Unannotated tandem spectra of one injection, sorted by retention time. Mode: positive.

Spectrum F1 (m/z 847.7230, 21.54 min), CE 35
m/z 61.1042;73  69.9993;69  72.5558;77  86.7936;72  97.6648;82  135.8056;85  139.6409;81  146.6460;100  427.5603;92

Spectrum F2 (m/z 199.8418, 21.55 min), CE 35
m/z 51.2127;71  76.9807;89  83.9574;91  116.0342;100  123.4522;94

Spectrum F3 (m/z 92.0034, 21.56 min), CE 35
m/z 51.0179;89  60.9408;100  82.7127;89

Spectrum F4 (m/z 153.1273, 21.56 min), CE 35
m/z 53.5670;82  59.9429;86  86.1350;100  109.6855;93  114.6448;93  130.1355;95  131.8116;91

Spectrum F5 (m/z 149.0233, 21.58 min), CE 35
m/z 64.3216;79  67.2542;79  69.0425;82  74.5394;83  75.7893;100  76.5395;100  88.0322;91

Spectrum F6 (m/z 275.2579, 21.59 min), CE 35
m/z 61.1373;76  62.2617;65  73.9490;74  78.3460;67  78.6903;74  79.5467;67  107.5193;69  155.0694;100

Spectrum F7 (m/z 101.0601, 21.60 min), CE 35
m/z 59.5462;97  63.1430;91  79.9113;100  94.7251;88

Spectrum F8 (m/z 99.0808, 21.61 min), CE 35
m/z 51.9580;88  61.0450;100  62.9603;88  71.8973;96

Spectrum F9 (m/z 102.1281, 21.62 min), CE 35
m/z 55.0144;98  55.8433;100  57.0345;94

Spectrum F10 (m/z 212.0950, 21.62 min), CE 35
m/z 54.5121;80  60.0264;83  66.5447;91  67.6118;79  79.2477;97  81.8640;89  100.2541;95  118.1959;92  119.4915;100

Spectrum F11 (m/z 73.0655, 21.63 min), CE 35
m/z 59.2343;100  61.0733;92  64.6201;91

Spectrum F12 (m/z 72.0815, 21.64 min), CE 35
m/z 50.0444;79  50.8037;88  51.9022;74  52.4868;88  54.4961;84  55.3595;87  55.8324;84  56.8838;98  59.4960;91  60.3205;96  60.8101;86  61.1051;88  61.9631;84  62.8313;84  62.8903;74  63.2140;85  65.0010;77  65.9911;84  67.0141;85  68.4787;100

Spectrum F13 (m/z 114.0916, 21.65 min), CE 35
m/z 54.5731;6  55.5028;7  69.6847;7  89.2414;7  103.5477;8  104.9602;7  106.3291;8  114.0917;100

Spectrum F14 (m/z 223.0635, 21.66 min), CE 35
m/z 51.5402;94  56.7325;85  82.7772;100  87.1183;98  89.0922;89  89.8932;100  106.5849;98

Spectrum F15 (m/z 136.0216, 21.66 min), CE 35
m/z 62.0339;83  66.0913;87  98.1090;89  104.9479;100  106.8917;90

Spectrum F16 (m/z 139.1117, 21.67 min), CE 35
m/z 56.4581;100  61.2813;87  64.0008;84  69.7002;86  70.3453;99  70.6068;89  73.3853;84

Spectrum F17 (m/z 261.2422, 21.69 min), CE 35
m/z 59.3777;83  59.9650;64  72.5323;74  84.0063;76  126.6786;81  175.6632;92  203.5193;78  240.2640;100

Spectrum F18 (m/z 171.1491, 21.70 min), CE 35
m/z 51.7303;70  62.4199;79  63.5403;91  64.8447;100  75.4293;85  153.9597;87  155.3421;89

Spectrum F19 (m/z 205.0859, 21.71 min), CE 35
m/z 50.7305;80  66.7161;96  106.3074;90  202.8018;100

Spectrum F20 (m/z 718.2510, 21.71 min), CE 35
m/z 86.9479;71  181.8699;72  266.0448;70  297.3687;75  396.1992;100

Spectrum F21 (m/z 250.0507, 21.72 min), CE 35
m/z 54.0142;100  74.0510;76  89.0876;83  153.0562;93  175.0049;90

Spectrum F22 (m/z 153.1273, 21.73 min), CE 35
m/z 54.2112;75  55.7647;78  59.3159;75  60.7717;91  62.2761;82  66.5873;80  74.4164;87  91.0332;92  120.1855;100

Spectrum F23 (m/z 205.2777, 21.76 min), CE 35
m/z 53.1272;74  54.2003;80  58.9035;92  64.9733;84  93.8196;95  118.6938;100

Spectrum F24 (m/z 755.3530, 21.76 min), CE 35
m/z 141.8858;90  176.1749;93  219.1888;98  271.7694;88  498.5942;100

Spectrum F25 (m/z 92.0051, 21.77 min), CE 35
m/z 56.1589;94  59.5282;94  64.3831;100  67.1631;96

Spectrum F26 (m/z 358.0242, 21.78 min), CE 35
m/z 59.1378;64  73.7035;100  78.3867;76  127.5402;75  139.1867;80  146.2169;84  218.0877;75  246.6812;86

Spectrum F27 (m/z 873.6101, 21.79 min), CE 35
m/z 62.7548;66  83.5524;65  96.2579;77  101.7660;65  149.4240;66  391.7722;100  614.0345;76

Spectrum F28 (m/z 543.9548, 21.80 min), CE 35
m/z 69.0580;91  72.0124;84  79.8940;100  198.8055;93  367.3828;95

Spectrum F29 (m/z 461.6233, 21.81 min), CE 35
m/z 59.0252;27  67.9765;25  230.0665;29  295.8951;27  351.8874;28  359.0266;100  392.2018;36  433.3340;26

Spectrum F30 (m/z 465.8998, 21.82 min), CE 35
m/z 69.8842;92  83.0204;80  199.9317;87  316.8565;86  341.2634;96  427.2930;96  456.2719;100

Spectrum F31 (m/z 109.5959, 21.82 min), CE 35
m/z 60.8147;92  91.8782;100

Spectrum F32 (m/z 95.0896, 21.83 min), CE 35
m/z 67.4395;100

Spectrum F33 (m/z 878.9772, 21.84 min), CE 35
m/z 176.8246;87  207.0201;84  389.2463;91  459.7940;100

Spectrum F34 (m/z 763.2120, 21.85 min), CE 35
m/z 87.8979;84  114.8794;85  127.9757;80  174.7945;90  225.9271;98  347.2319;100  428.7031;94

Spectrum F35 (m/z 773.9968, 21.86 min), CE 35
m/z 94.9680;82  143.0316;98  259.8485;100  343.7201;99  364.3742;94  526.6631;88

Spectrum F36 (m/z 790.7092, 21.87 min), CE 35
m/z 68.8823;66  154.1026;85  316.3175;77  773.7775;100

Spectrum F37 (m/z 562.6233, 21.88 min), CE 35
m/z 121.8713;89  183.1063;88  239.2325;82  497.8763;100

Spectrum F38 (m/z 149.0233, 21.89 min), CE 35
m/z 53.3392;79  55.1571;88  109.8470;100  113.2834;98

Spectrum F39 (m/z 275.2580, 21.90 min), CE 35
m/z 88.1130;94  104.1813;81  104.5503;83  121.7442;92  122.6290;100  207.6885;92  207.9633;92

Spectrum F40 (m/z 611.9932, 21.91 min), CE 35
m/z 134.0929;87  307.9598;100  315.0035;94  416.3152;97

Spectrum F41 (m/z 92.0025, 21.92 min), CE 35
m/z 51.8207;70  81.7588;81  85.9419;100

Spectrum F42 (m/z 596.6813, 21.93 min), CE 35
m/z 73.6028;87  97.0061;85  109.8027;100  184.1300;90  212.6414;85  533.0354;92

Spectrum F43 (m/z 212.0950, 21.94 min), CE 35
m/z 53.4301;79  81.4998;97  84.9194;97  99.1814;100  113.3521;99  139.6580;89

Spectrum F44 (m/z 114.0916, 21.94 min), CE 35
m/z 50.5684;72  61.9524;78  67.4548;100  67.5038;93  67.6175;98  80.4113;86  81.6997;99  104.3013;91

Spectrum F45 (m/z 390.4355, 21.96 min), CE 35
m/z 57.0708;9  71.0863;11  91.0578;15  149.0233;100  167.0339;6  285.0101;3  287.0061;4  305.0176;3  355.0699;4  357.0670;3

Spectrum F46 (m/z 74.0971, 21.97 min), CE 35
m/z 50.7931;99  55.1886;87  60.4547;82  71.2391;100

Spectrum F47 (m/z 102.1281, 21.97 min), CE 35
m/z 50.3221;87  52.5225;90  60.2657;84  73.0813;99  74.0088;91  85.7455;86  88.0705;96  98.6692;100

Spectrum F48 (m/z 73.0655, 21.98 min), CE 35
m/z 52.9704;100  65.6896;100

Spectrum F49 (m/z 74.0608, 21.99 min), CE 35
m/z 60.5668;100

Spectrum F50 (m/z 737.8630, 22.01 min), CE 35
m/z 92.0019;100  105.1060;20  254.2697;19  279.0401;19  612.2215;29

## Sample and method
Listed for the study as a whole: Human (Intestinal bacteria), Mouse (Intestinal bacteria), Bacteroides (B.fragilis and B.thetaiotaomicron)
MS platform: Thermo Q-Exactive HF
Study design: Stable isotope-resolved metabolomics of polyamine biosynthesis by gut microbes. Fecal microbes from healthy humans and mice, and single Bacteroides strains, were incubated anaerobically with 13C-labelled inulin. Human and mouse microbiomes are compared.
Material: microbial cells
Treatment: 13C-labelled inulin tracer
Time: 24 h
Method: HILIC-HRMS
Data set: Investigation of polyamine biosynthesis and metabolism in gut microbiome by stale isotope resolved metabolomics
